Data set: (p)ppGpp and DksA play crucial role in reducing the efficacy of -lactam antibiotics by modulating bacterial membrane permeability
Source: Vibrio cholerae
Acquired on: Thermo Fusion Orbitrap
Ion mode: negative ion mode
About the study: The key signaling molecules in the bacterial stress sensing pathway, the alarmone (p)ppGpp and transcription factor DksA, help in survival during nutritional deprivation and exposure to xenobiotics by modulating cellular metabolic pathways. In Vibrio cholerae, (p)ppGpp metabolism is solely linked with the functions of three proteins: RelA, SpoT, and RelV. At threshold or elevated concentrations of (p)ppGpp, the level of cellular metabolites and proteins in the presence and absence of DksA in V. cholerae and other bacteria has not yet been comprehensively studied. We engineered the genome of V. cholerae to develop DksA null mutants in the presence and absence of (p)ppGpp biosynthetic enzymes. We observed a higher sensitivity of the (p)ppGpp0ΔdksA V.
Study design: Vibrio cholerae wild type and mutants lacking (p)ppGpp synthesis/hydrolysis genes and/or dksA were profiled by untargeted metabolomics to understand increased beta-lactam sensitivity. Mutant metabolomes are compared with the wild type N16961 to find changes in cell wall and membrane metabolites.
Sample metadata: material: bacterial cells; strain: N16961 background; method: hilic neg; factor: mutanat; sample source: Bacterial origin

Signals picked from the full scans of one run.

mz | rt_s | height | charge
155.8655 | 1327 | 5.1e3 | -
343.7419 | 1327 | 4.8e3 | -
110.0246 | 1329 | 4.9e3 | -
199.8050 | 1330 | 4.0e4 | -
169.8771 | 1330 | 7.6e3 | -
466.5916 | 1330 | 6.5e3 | -
748.3417 | 1330 | 5.1e3 | -
284.8062 | 1332 | 6.4e3 | -
760.3214 | 1332 | 5.3e3 | -
586.5287 | 1334 | 6.3e3 | -
201.8021 | 1336 | 9.4e3 | -
770.3345 | 1336 | 5.0e3 | -
430.6482 | 1336 | 4.8e3 | -
396.9021 | 1336 | 4.7e3 | -
492.6565 | 1338 | 5.1e3 | -
504.6828 | 1339 | 4.9e3 | -
538.5258 | 1343 | 9.7e3 | -
468.2475 | 1343 | 8.3e3 | -
598.4812 | 1345 | 7.1e3 | -
127.0763 | 1345 | 5.0e3 | -
162.8390 | 1348 | 3.9e4 | -
238.9941 | 1348 | 4.9e3 | -
684.3933 | 1352 | 6.1e3 | -
252.8192 | 1364 | 4.7e3 | -
145.0869 | 1366 | 5.7e3 | -
